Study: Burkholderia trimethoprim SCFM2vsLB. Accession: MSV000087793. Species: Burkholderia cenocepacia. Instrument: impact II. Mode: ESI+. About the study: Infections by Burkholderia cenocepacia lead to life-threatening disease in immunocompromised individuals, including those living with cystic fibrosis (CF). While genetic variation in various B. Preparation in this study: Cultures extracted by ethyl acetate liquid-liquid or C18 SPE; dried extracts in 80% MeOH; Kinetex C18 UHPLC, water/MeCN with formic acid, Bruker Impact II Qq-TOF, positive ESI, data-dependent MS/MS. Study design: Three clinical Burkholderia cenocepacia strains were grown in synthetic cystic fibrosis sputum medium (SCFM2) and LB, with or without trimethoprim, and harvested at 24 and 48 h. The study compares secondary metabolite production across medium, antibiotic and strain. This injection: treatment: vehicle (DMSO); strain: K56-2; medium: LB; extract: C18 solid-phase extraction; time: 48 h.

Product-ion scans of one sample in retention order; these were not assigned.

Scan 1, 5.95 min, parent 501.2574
230.114 <100>
70.065 <37>
155.082 <11>
213.087 <11>
183.150 <10>
120.081 <5>
136.076 <5>
215.139 <5>
233.129 <5>
261.124 <5>
501.259 <4>
337.225 <4>
217.133 <4>
252.134 <4>

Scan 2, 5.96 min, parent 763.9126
763.913 <100>
215.139 <34>
226.119 <15>
340.162 <12>
173.129 <10>
70.065 <7>
453.248 <6>
211.144 <5>
393.748 <4>
261.124 <4>
233.130 <3>

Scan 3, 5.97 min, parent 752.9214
215.139 <100>
653.362 <75>
752.923 <47>
340.162 <36>
453.246 <25>
226.119 <18>
316.187 <15>
638.352 <11>
70.065 <11>
425.251 <10>
360.192 <10>
545.294 <7>
357.189 <6>
540.278 <6>
409.245 <6>
308.197 <5>
537.304 <5>
230.114 <5>

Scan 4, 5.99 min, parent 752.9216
215.139 <100>
653.363 <70>
752.922 <43>
340.162 <32>
453.247 <25>
226.119 <18>
316.187 <15>
70.065 <13>
360.193 <11>
638.353 <10>
425.252 <9>
537.304 <6>
409.246 <6>
540.280 <6>
230.114 <6>
545.295 <6>
635.353 <5>
308.198 <5>

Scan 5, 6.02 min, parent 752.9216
215.139 <100>
653.363 <70>
752.923 <48>
340.162 <34>
453.246 <22>
226.119 <16>
316.187 <14>
360.192 <11>
425.251 <10>
638.352 <10>
70.065 <9>
545.294 <6>
230.114 <6>
409.245 <5>
308.197 <5>
537.304 <5>
540.279 <5>
357.189 <5>

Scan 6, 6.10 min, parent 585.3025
230.114 <100>
70.065 <28>
585.305 <13>
183.149 <11>
337.224 <9>
213.087 <9>
136.076 <8>
155.081 <6>
245.130 <5>
576.282 <4>

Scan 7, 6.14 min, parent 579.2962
229.155 <100>
579.296 <42>
70.065 <42>
570.784 <16>
440.250 <15>
212.102 <10>
183.149 <10>
133.060 <7>
141.103 <4>

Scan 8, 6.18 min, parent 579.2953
229.155 <100>
579.297 <42>
70.065 <42>
440.251 <16>
570.786 <15>
230.159 <13>
167.082 <9>
212.103 <9>
141.103 <8>
534.222 <6>
309.146 <6>
183.150 <6>
120.080 <4>
185.093 <4>

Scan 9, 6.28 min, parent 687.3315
229.155 <100>
687.333 <57>
440.251 <27>
217.082 <20>
70.065 <19>
212.103 <16>
288.119 <11>
534.221 <8>
167.081 <7>
309.145 <6>
619.273 <6>
678.823 <5>
183.149 <5>
189.087 <5>
343.198 <4>

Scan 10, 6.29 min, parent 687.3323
229.155 <100>
687.333 <44>
440.251 <26>
70.065 <22>
217.082 <21>
212.103 <16>
288.120 <10>
534.222 <9>
167.081 <7>
678.824 <6>
309.146 <5>
183.150 <4>
619.272 <4>
189.087 <4>
86.096 <4>

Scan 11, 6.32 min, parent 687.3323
229.155 <100>
687.334 <45>
440.251 <27>
70.065 <23>
217.082 <20>
212.104 <17>
288.121 <11>
534.221 <7>
167.082 <6>
309.145 <6>
678.826 <5>
86.096 <4>

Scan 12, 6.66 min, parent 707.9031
707.905 <100>
200.103 <17>
86.096 <16>
229.156 <16>
218.114 <14>
70.065 <11>
186.124 <10>
250.120 <9>
120.081 <7>
326.170 <6>
688.404 <6>
242.150 <6>
460.257 <6>
183.149 <5>
347.174 <5>

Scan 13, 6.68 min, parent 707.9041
707.904 <100>
186.124 <15>
229.155 <15>
211.145 <14>
86.096 <13>
218.113 <13>
200.103 <13>
250.118 <12>
70.065 <10>
242.150 <8>
116.071 <7>
460.258 <6>
428.214 <5>

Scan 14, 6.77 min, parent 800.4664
800.468 <100>
229.155 <88>
362.183 <87>
249.099 <56>
211.144 <23>
183.149 <21>
244.130 <15>
70.065 <12>
459.237 <12>
334.188 <10>
110.071 <10>
475.266 <7>
572.321 <4>

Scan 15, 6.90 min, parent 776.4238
245.114 <100>
774.419 <74>
776.425 <54>
530.299 <43>
725.421 <26>
365.219 <23>
229.155 <21>
70.065 <18>
337.225 <16>
211.145 <15>
183.150 <13>
217.133 <12>
326.208 <12>
376.224 <11>
155.082 <9>
399.202 <6>
116.070 <4>

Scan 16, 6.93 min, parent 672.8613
672.864 <100>
245.114 <24>
298.177 <19>
199.109 <16>
70.065 <14>
197.129 <13>
229.156 <12>
171.114 <11>
397.245 <10>
211.144 <7>

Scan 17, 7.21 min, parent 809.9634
360.192 <100>
809.965 <20>
263.139 <17>

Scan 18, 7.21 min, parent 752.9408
360.192 <100>
263.140 <28>
752.941 <21>
70.065 <7>
229.155 <7>
211.145 <6>

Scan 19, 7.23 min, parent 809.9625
360.192 <100>
263.139 <21>
809.964 <19>

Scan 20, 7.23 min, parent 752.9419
360.192 <100>
263.140 <26>
70.065 <6>
211.144 <5>
229.156 <5>

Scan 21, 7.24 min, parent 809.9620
360.192 <100>
263.139 <21>
200.139 <5>

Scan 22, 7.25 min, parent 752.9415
360.192 <100>
263.139 <26>
70.065 <6>

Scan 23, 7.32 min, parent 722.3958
722.398 <100>
298.177 <27>
199.108 <18>
397.246 <16>
344.183 <11>
296.197 <10>
171.114 <10>
229.155 <7>
369.250 <6>
70.065 <6>
496.314 <4>
227.103 <4>

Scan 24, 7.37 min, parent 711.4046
344.182 <100>
711.405 <50>
227.103 <42>
496.314 <35>
70.065 <23>
199.108 <19>
244.129 <19>
229.155 <19>
397.245 <18>
298.177 <11>
120.081 <5>

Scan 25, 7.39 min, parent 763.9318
763.934 <100>
360.193 <37>
70.065 <17>
183.150 <15>
211.144 <14>
229.154 <12>
707.896 <8>

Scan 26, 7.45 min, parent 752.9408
360.192 <100>
263.139 <29>
752.944 <14>
70.065 <6>

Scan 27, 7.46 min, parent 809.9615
360.192 <100>
263.139 <20>
459.263 <4>

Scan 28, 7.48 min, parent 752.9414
360.192 <100>
263.139 <29>
70.065 <7>

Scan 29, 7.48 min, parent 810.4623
360.192 <100>
263.139 <23>
810.466 <19>
459.260 <4>

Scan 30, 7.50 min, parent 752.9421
360.193 <100>
263.139 <24>
752.944 <17>
70.065 <4>

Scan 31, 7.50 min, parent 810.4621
360.192 <100>
263.140 <19>

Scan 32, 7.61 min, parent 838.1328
245.114 <100>
838.136 <66>
653.363 <12>
583.327 <12>
70.065 <8>
342.181 <7>
453.248 <7>
229.154 <5>

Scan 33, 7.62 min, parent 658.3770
245.114 <100>
70.065 <19>
658.378 <17>
573.351 <16>
583.325 <15>
342.182 <11>
414.219 <8>
455.266 <7>
120.081 <6>
523.817 <6>
211.144 <6>
183.149 <5>
86.096 <5>
217.133 <5>

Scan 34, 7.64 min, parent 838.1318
245.114 <100>
838.135 <56>
583.326 <10>
653.364 <8>
342.181 <7>
453.249 <6>
70.065 <6>

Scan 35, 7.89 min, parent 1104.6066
1104.611 <100>
344.182 <29>
991.046 <26>
1093.623 <8>
228.134 <5>
200.140 <5>
926.504 <3>
472.243 <3>

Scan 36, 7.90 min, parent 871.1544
871.159 <100>
344.182 <92>
227.103 <27>
583.327 <14>
653.364 <13>
199.107 <10>
340.161 <9>
842.984 <8>
70.065 <7>
296.197 <6>
229.118 <5>
101.070 <4>

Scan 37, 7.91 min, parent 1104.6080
1104.610 <100>
344.182 <29>
991.048 <24>
1093.618 <7>
228.135 <6>
200.139 <4>
561.255 <3>
926.499 <3>

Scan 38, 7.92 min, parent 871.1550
871.157 <100>
344.182 <82>
227.102 <22>
653.362 <15>
583.324 <15>
453.248 <10>
340.163 <9>
455.265 <7>
199.107 <7>
842.988 <6>
70.065 <5>
296.197 <5>
229.118 <4>

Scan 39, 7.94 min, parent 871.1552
871.159 <100>
344.182 <96>
227.103 <27>
653.361 <18>
583.325 <17>
453.245 <11>
199.108 <9>
340.163 <9>
455.264 <8>
70.065 <8>
842.985 <7>
296.199 <7>
229.118 <6>
230.115 <5>
86.096 <4>
473.283 <4>

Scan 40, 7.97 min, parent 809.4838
473.277 <100>
809.485 <40>
342.182 <7>
245.130 <7>
70.065 <6>
120.080 <5>

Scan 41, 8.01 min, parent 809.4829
473.276 <100>
376.224 <12>
70.064 <6>
342.181 <6>
120.080 <5>
245.127 <5>
572.344 <4>

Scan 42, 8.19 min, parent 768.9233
245.113 <100>
70.065 <14>
183.150 <5>

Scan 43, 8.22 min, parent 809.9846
473.276 <100>
376.224 <12>
245.127 <10>
70.064 <8>
342.182 <7>
211.143 <5>
120.081 <5>
195.112 <4>

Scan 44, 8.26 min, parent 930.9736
930.974 <100>
270.181 <30>
171.112 <18>
417.249 <14>
247.144 <8>
530.334 <7>
431.267 <6>
344.183 <4>
389.254 <3>

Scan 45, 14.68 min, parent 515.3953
350.258 <100>
231.143 <43>
515.396 <35>
112.028 <27>
223.049 <24>
387.242 <21>
295.194 <18>
131.001 <14>
313.205 <13>
95.085 <5>

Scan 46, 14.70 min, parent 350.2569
350.258 <100>
131.001 <48>
295.195 <31>
313.205 <22>
112.028 <16>
231.142 <10>
95.085 <8>
112.991 <6>
71.085 <4>

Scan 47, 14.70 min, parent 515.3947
350.258 <100>
231.143 <37>
515.397 <35>
112.028 <29>
223.049 <20>
295.194 <20>
387.243 <17>
131.001 <13>
313.206 <13>
85.101 <5>
240.149 <5>

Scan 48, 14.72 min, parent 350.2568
350.258 <100>
131.001 <47>
295.194 <31>
313.207 <24>
112.028 <21>
71.085 <4>

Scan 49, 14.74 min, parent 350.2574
350.258 <100>
131.001 <51>
295.195 <39>
313.206 <35>
112.028 <28>
223.049 <15>
85.101 <9>

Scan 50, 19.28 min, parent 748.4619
119.086 <100>
731.440 <23>
133.065 <7>

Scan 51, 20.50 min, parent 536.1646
281.052 <100>
299.062 <61>
147.066 <56>
149.045 <41>
73.047 <38>
503.108 <22>
326.966 <17>
221.085 <15>
519.138 <15>
536.167 <14>
344.977 <11>
415.038 <9>
265.020 <4>

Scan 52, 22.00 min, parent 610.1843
355.070 <100>
73.046 <98>
610.184 <71>
221.084 <67>
266.999 <56>
281.052 <50>
147.065 <48>
285.010 <44>
149.045 <37>
299.062 <29>
239.095 <26>
400.985 <17>
418.997 <7>

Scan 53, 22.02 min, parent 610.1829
355.070 <100>
610.184 <73>
73.046 <58>
221.084 <50>
266.999 <40>
281.051 <34>
147.065 <32>
285.010 <30>
149.045 <25>
299.062 <25>
239.095 <20>
400.984 <13>
326.966 <7>
418.997 <7>
577.126 <5>
